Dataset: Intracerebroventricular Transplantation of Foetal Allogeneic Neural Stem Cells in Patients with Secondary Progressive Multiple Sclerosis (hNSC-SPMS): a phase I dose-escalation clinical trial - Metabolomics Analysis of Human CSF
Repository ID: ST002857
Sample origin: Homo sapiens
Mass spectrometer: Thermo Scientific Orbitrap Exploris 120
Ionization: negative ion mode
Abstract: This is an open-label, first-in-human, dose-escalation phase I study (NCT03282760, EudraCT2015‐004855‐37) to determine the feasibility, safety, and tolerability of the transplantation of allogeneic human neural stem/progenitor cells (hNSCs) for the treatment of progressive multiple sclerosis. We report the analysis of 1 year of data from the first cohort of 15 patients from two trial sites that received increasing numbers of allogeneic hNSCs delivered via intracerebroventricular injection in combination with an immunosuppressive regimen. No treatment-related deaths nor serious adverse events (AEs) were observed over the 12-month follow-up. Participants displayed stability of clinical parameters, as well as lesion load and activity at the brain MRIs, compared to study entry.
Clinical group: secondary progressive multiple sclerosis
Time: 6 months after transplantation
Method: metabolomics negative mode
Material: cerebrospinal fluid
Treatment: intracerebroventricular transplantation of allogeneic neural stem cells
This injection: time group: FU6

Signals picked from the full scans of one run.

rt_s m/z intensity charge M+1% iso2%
161 112.9993 2.1e5 - - -
161 101.0244 2.1e5 - - -
161 121.9440 1.9e5 - - -
161 557.4974 1.8e5 - - -
161 433.0423 1.8e5 - - -
161 136.9912 1.8e5 - - -
161 201.9061 1.6e5 - - -
161 159.0663 1.6e5 - - -
161 418.3440 1.6e5 - - -
161 340.2033 1.4e5 - - -
161 187.0976 1.4e5 - - -
161 281.2486 1.4e5 - - -
161 172.9579 1.3e5 - - -
161 391.2889 1.3e5 - - -
161 408.2687 1.3e5 - - -
161 426.1877 1.2e5 - - -
161 309.2046 1.1e5 - - -
161 241.2173 1.1e5 - - -
161 298.1564 1.1e5 - - -
161 383.1565 1.0e5 - - -
161 114.0197 1.0e5 - - -
161 571.1116 9.6e4 - - -
161 279.1636 9.6e4 - - -
161 173.0456 9.5e4 - - -
161 198.9316 8.9e4 - - -
161 157.0870 7.3e4 - - -
161 612.3861 7.2e4 - - -
161 613.5597 1.1e5 - - -
161 227.0412 1.0e5 - - -
161 279.0306 8.3e4 - - -
162 857.0932 9.2e5 1 69 83
162 431.0872 5.7e5 1 21 -
162 507.0308 1.4e5 - - -
162 884.1115 1.4e5 1 76 68
162 535.4028 1.2e5 - - -
162 171.1391 1.2e5 - - -
162 110.9758 8.6e4 - - -
162 71.0139 7.5e4 - - -
162 120.0316 3.8e5 - - -
162 463.0590 2.2e5 - - -
